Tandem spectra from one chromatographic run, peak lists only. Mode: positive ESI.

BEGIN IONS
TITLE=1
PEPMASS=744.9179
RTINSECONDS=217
229.1311 100
437.1962 74
169.1022 55
409.2012 46
338.1219 42
550.2856 21
438.1983 14
230.1339 14
197.0996 13
339.1270 11
END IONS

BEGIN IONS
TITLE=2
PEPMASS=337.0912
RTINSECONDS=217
215.9598 100
110.0280 93
197.9474 85
101.9057 34
70.0119 33
179.9328 30
244.1454 27
129.0630 24
292.9679 23
130.0521 14
END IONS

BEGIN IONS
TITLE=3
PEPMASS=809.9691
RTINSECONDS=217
360.1802 100
361.1826 21
263.1189 21
200.1120 7
638.3591 5
459.2549 5
229.1284 4
264.1224 4
END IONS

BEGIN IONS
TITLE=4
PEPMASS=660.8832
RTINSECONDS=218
344.1694 100
583.3253 61
227.0802 58
245.0911 55
296.1784 55
602.7990 42
244.1055 40
86.0478 39
451.2840 36
338.1943 31
END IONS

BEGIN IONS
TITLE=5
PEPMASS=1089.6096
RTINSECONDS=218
383.2173 100
627.3494 75
1089.6038 42
384.2206 31
628.3562 29
245.0921 27
300.1765 24
229.1299 22
790.4193 20
583.3215 15
END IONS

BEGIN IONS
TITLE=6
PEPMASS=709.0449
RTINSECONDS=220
200.1118 100
633.3352 25
633.0007 21
155.0827 17
228.1100 17
633.6688 16
70.0122 14
183.1207 13
86.0474 12
245.0910 12
END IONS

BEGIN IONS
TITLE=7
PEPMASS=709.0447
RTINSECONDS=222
200.1116 100
633.0013 35
633.3359 31
228.1093 24
86.0484 17
183.0826 14
201.1097 13
633.6611 12
183.1210 12
155.0839 11
END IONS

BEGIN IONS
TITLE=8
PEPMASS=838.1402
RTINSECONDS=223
245.0911 100
583.3204 40
653.3588 19
453.2387 17
584.3298 17
638.3503 16
342.1681 15
246.0946 14
340.1477 13
827.4352 12
END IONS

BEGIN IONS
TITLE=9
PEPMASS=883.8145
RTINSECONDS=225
344.1704 100
340.1484 70
226.0949 54
453.2404 47
173.0973 36
227.0780 28
817.1098 25
425.2438 24
345.1732 21
816.7778 21
END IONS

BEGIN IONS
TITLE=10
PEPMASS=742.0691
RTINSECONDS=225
200.1119 100
666.3580 27
228.1098 26
666.6957 21
666.0204 19
155.0826 14
183.1208 14
70.0121 13
667.0287 13
86.0465 13
END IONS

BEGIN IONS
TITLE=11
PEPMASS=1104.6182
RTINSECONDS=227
344.1691 100
991.0531 38
991.5555 37
990.5540 35
926.5028 30
583.3217 24
1104.6146 19
927.5009 16
227.0762 15
472.2351 12
END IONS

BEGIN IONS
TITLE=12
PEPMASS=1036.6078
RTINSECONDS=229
344.1690 100
926.5056 23
583.3244 21
927.5200 14
227.0782 12
345.1729 10
245.0883 9
585.3236 7
472.2360 7
455.2615 6
END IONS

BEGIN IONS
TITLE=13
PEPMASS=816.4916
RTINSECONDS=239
136.0378 100
501.2676 90
572.3060 69
338.1944 44
473.2731 42
573.3104 23
502.2730 22
685.3918 16
339.1981 14
245.1654 14
END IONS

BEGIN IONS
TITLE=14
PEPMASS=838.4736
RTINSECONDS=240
838.4747 100
725.3875 9
679.3787 3
836.4188 3
726.3911 2
86.0425 2
569.1810 2
444.1354 2
522.2684 2
149.0293 2
END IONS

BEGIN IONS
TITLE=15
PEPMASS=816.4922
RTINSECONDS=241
501.2654 100
136.0374 84
572.3069 83
473.2700 42
338.1931 37
502.2687 27
245.1651 21
573.3073 21
235.0864 17
685.3866 15
END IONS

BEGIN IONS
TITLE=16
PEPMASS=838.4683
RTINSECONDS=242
838.4738 100
835.4100 14
836.4249 7
725.3945 6
344.1708 5
726.3931 5
337.0934 5
244.1013 5
678.3544 4
END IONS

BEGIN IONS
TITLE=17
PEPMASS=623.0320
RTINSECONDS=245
623.0317 100
540.0043 86
477.9823 29
558.0136 28
393.9598 22
475.9893 19
455.9802 16
331.9397 12
415.9646 11
413.9680 11
END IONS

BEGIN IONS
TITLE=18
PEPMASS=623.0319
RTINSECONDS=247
623.0321 100
540.0018 85
477.9837 34
558.0145 32
393.9606 18
475.9879 16
455.9818 14
415.9637 11
541.0067 10
331.9394 9
END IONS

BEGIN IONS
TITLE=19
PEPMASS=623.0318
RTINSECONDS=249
623.0314 100
540.0022 88
477.9840 34
558.0137 29
475.9867 21
393.9616 17
455.9802 16
415.9650 13
413.9666 12
541.0056 10
END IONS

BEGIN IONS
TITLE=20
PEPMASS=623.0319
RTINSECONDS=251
623.0316 100
540.0029 82
477.9833 28
558.0143 24
393.9612 17
475.9875 16
415.9635 12
455.9791 12
541.0087 12
413.9688 11
END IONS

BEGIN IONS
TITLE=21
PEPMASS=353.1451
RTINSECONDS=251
353.1454 100
247.0649 12
243.0763 7
123.0012 5
292.9674 5
351.1983 5
246.9004 5
END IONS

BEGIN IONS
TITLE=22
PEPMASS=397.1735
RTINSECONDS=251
397.1725 100
292.9684 13
129.0627 7
191.0001 6
230.0524 5
236.0650 5
179.9304 5
191.0399 5
120.0391 5
188.9334 5
END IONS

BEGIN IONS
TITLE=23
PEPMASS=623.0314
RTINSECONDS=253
623.0318 100
540.0024 78
477.9829 33
558.0133 28
475.9880 21
393.9613 18
455.9822 17
413.9674 13
415.9648 12
541.0068 9
END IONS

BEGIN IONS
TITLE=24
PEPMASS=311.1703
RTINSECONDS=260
209.0914 100
153.0201 30
191.0783 21
210.0930 19
237.0898 16
111.0014 12
149.0231 10
152.9106 9
190.9376 8
163.0790 7
END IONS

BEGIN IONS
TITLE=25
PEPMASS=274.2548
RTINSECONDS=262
274.2553 100
256.2438 14
88.0265 11
106.0422 9
116.9458 9
257.2439 8
102.0451 7
230.2243 6
98.9305 6
194.9736 5
END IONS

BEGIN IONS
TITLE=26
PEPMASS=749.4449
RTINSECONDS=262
749.4468 100
636.3594 13
637.3707 4
705.4062 3
523.2783 3
104.9476 3
337.0950 3
618.3328 2
454.0592 2
537.1829 2
END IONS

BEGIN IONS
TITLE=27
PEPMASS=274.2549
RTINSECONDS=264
274.2546 100
256.2405 20
98.9305 17
116.9438 16
106.0416 16
194.9692 8
88.0252 6
148.9772 6
176.9670 6
102.0445 6
END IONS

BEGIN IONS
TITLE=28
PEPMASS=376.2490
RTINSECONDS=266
376.2496 100
302.1703 36
292.1846 22
293.1727 17
209.1032 12
218.1064 9
275.1549 9
208.1185 7
303.1718 4
358.2365 4
END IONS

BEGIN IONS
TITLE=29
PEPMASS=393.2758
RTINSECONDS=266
376.2492 100
377.2506 33
302.1679 16
292.1862 11
209.1021 9
148.9886 8
293.1674 7
275.1631 4
END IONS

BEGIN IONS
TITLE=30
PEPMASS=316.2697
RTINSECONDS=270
149.0239 100
98.9291 32
104.9896 27
81.0195 19
95.0398 19
292.9693 17
194.9726 14
129.0643 12
150.0302 11
105.9946 10
END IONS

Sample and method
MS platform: impact HD
Study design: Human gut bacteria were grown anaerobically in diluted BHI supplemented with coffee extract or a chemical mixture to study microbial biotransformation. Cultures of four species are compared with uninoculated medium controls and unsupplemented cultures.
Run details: extract: 50% methanol-water; medium: diluted BHI; run type: medium control; setting: anaerobic; time: 48 h; treatment: coffee extract
Data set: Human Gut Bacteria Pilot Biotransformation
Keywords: Anaerobic bacteria, human gut microbiome
